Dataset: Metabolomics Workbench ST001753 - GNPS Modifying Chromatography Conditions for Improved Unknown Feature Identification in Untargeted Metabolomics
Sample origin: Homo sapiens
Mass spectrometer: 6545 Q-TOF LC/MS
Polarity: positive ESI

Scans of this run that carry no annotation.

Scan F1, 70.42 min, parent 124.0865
# m/z  int %
124.084  52
109.065  15
107.059  23
83.061  100
80.048  4
79.054  10
67.054  12
43.019  27
42.034  86

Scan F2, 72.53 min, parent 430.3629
# m/z  int %
311.291  10
45.045  100

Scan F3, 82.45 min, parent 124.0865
# m/z  int %
124.085  82
83.060  100
66.034  30
42.034  79

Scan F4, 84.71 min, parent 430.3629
# m/z  int %
343.005  21
283.256  11
248.877  7
185.144  19
109.101  3
45.046  100

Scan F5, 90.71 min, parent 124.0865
# m/z  int %
124.085  100
108.053  5
83.062  28
42.034  28

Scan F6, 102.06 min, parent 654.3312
# m/z  int %
638.306  18
637.304  100
582.243  4
581.241  19

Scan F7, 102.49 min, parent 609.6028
# m/z  int %
566.562  13
565.566  99
300.312  7
299.299  11
282.281  13
281.296  27
221.080  6
175.128  6
85.099  6
45.046  100

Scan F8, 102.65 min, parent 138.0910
# m/z  int %
138.089  100
136.040  3
123.077  4
121.088  97
120.081  8
95.074  5
69.068  8
68.051  31
67.055  4

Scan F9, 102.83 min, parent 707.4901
# m/z  int %
707.490  26
704.748  4
663.459  10
607.389  4
109.100  4
45.045  100

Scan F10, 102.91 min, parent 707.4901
# m/z  int %
707.489  32
663.451  11
541.408  5
212.133  15
175.003  12
137.131  12
117.091  9
89.057  6
46.048  12
45.045  100

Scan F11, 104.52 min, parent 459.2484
# m/z  int %
429.043  8
329.148  5
315.181  7
237.105  9
211.093  9
181.121  17
135.078  5
119.084  27
112.119  11
45.046  100

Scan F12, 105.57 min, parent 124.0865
# m/z  int %
124.085  100
107.060  16
106.064  17
83.060  60
82.065  14
81.054  4
79.056  11
43.020  5
42.035  55
